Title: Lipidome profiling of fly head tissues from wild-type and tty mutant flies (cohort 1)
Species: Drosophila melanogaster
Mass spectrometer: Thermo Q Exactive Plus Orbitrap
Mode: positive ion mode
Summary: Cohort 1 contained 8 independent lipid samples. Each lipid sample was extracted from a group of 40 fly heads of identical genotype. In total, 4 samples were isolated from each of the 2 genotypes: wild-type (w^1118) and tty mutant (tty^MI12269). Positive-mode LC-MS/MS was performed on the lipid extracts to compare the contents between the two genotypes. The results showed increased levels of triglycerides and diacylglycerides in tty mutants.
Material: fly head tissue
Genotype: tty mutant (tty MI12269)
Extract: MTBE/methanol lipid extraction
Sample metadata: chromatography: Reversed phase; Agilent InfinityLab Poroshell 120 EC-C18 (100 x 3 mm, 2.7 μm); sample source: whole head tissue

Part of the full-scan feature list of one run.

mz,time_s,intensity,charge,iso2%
788.544,869,2.5e5,-,-
845.710,869,2.3e5,1,-
642.594,869,1.5e5,-,-
518.493,869,1.2e5,-,-
956.576,869,9.8e4,-,-
435.456,869,9.7e4,-,-
407.425,869,7.5e4,-,-
730.541,870,6.2e5,-,-
772.273,870,4.8e5,1,-
682.634,870,4.6e5,1,-
747.638,870,3.9e5,-,-
757.638,870,3.3e5,-,-
866.744,870,3.2e5,1,-
992.804,870,2.4e5,1,-
930.752,870,2.1e5,1,-
771.653,870,1.4e5,-,-
428.891,870,1.2e5,-,-
790.559,870,1.2e5,-,-
351.362,870,1.1e5,-,-
472.436,870,1.1e5,-,-
367.393,870,1.1e5,-,-
618.590,870,1.0e5,-,-
871.664,870,9.7e4,-,-
670.598,870,8.4e4,-,-
681.687,871,3.1e5,-,-
325.274,871,1.9e5,-,-
716.547,871,1.6e5,-,-
769.637,871,1.3e5,-,-
786.528,871,1.1e5,-,-
521.529,871,9.0e4,-,-
662.572,871,8.2e4,-,-
314.277,871,5.9e5,-,-
406.280,871,3.7e5,-,-
843.667,871,2.6e5,-,-
598.605,871,9.9e4,-,-
928.736,871,7.5e4,-,-
632.494,872,1.0e5,-,-
800.616,872,8.2e5,1,16
639.539,872,4.9e5,-,-
329.005,872,1.6e5,-,-
432.332,872,1.2e5,-,-
633.485,872,1.1e5,-,-
725.555,872,7.1e4,-,-
654.567,873,5.9e5,-,-
696.614,873,5.6e5,-,-
597.601,873,4.8e5,-,-
842.663,873,4.5e5,-,-
618.515,873,4.4e5,1,-
738.624,873,4.3e5,1,-
601.560,873,3.4e5,-,-
696.578,873,3.0e5,1,-
676.551,873,2.1e5,1,-
589.519,873,1.9e5,-,-
790.655,873,1.8e5,1,-
682.690,873,1.6e5,-,-
697.653,873,1.6e5,-,-
682.598,873,1.4e5,-,-
393.409,873,1.4e5,-,-
969.807,873,1.3e5,-,-
789.898,873,1.2e5,-,-
363.228,873,1.2e5,-,-
739.510,873,1.1e5,-,-
911.255,873,1.1e5,-,-
893.764,873,9.6e4,-,-
327.253,873,9.1e4,-,-
629.544,873,3.0e5,-,-
956.768,873,2.1e5,-,-
686.536,873,2.0e5,-,-
816.615,873,1.3e5,-,-
355.284,873,1.0e5,-,-
846.681,873,7.7e4,-,-
631.491,874,2.7e5,-,-
651.575,874,1.4e5,-,-
794.650,874,1.4e5,1,-
668.619,874,1.4e5,-,-
388.212,874,1.1e5,-,-
493.498,874,9.2e4,-,-
612.182,874,7.5e4,-,-
665.554,874,2.6e5,-,-
910.256,874,2.1e5,-,-
353.269,874,1.9e5,-,-
448.350,874,1.3e5,-,-
724.551,874,1.3e5,-,-
597.537,874,1.2e5,-,-
538.556,874,1.2e5,-,-
486.355,874,1.1e5,-,-
507.514,874,1.1e5,-,-
436.451,874,1.0e5,-,-
784.621,875,5.5e5,1,18
710.630,875,4.0e5,1,-
621.545,875,3.2e5,1,-
392.287,875,2.9e5,-,-
788.894,875,2.2e5,-,-
607.530,875,1.6e5,-,-
957.771,875,1.5e5,-,-
790.621,875,1.5e5,-,-
642.567,875,9.1e4,-,-
535.545,875,8.9e4,-,-
590.522,875,8.6e4,-,-
846.714,875,6.7e4,-,-
650.572,875,3.3e5,-,-
696.650,875,2.9e5,-,-
808.666,875,2.8e5,1,-
982.784,875,1.9e5,1,-
432.885,875,1.8e5,-,-
565.519,875,1.3e5,-,-
699.596,875,6.9e4,-,-
593.598,876,6.5e5,1,17
603.535,876,5.9e5,1,-
600.557,876,5.9e5,-,-
643.527,876,3.2e5,1,-
327.289,876,2.4e5,-,-
388.342,876,2.0e5,-,-
892.760,876,1.5e5,-,-
674.535,876,1.2e5,-,-
616.542,876,1.1e5,-,-
576.507,876,8.4e4,-,-
547.472,876,5.0e5,-,-
666.603,876,4.4e5,-,-
628.578,876,4.4e5,-,-
968.804,876,2.8e5,-,-
697.617,876,2.8e5,-,-
654.603,876,2.2e5,1,-
763.630,876,1.5e5,-,-
850.713,876,1.4e5,-,-
379.336,876,1.3e5,-,-
684.614,876,1.1e5,-,-
847.293,876,1.1e5,-,-
777.643,876,1.0e5,-,-
598.492,876,9.5e4,-,-
410.436,876,9.3e4,-,-
660.519,876,8.9e4,-,-
521.512,877,2.4e5,-,-
591.535,877,2.4e5,-,-
772.667,877,2.1e5,-,-
694.719,877,1.1e5,-,-
596.562,877,7.4e4,-,-
684.577,877,9.0e4,-,-
664.551,878,4.7e5,-,-
608.598,878,2.0e5,-,-
708.650,878,1.6e5,1,-
592.538,878,1.5e5,-,-
552.572,878,1.3e5,-,-
820.665,878,1.2e5,-,-
520.509,878,5.4e5,-,-
615.539,878,4.9e5,-,-
651.398,878,4.5e5,1,-
764.639,878,3.2e5,1,-
722.630,878,2.7e5,-,-
995.823,878,2.6e5,-,-
597.488,878,2.1e5,-,-
773.669,878,1.4e5,-,-
823.685,878,1.2e5,-,-
631.527,878,8.7e4,-,-
776.616,879,3.3e5,-,-
748.479,879,2.9e5,-,-
548.476,879,1.8e5,-,-
657.506,879,1.4e5,-,-
434.882,879,8.5e4,-,-
700.254,879,7.9e4,-,-
722.593,879,2.7e5,1,-
533.320,879,1.3e5,-,-
826.632,879,1.2e5,-,-
692.655,879,7.4e4,-,-
425.362,879,7.4e4,-,-
711.597,880,2.1e5,-,-
723.633,880,1.4e5,-,-
851.717,880,8.1e4,-,-
427.378,880,7.5e4,-,-
980.278,880,3.8e5,1,91
574.491,881,3.7e5,-,-
609.546,881,1.1e5,-,-
994.820,881,2.9e5,-,-
736.645,881,2.8e5,-,-
482.530,881,2.2e5,1,-
777.620,881,2.1e5,-,-
876.729,881,8.4e4,-,-
679.570,882,7.3e5,1,-
710.593,882,4.0e5,-,-
664.587,882,3.2e5,1,-
802.632,882,3.2e5,1,-
622.613,882,2.8e5,1,-
796.666,882,2.2e5,1,-
846.292,882,1.4e5,-,-
395.331,882,1.4e5,-,-
419.352,882,1.2e5,-,-
467.373,882,1.1e5,-,-
802.655,882,1.1e5,-,-
735.476,882,1.0e5,-,-
610.613,882,9.8e4,-,-
970.819,882,8.9e4,-,-
779.659,882,6.4e5,-,-
740.640,882,5.3e5,1,-
652.587,882,4.5e5,1,-
798.682,882,3.9e5,1,-
475.415,882,2.9e5,1,-
822.682,882,2.2e5,-,-
756.673,882,2.1e5,1,-
854.381,882,1.3e5,-,-
656.583,882,1.2e5,-,-
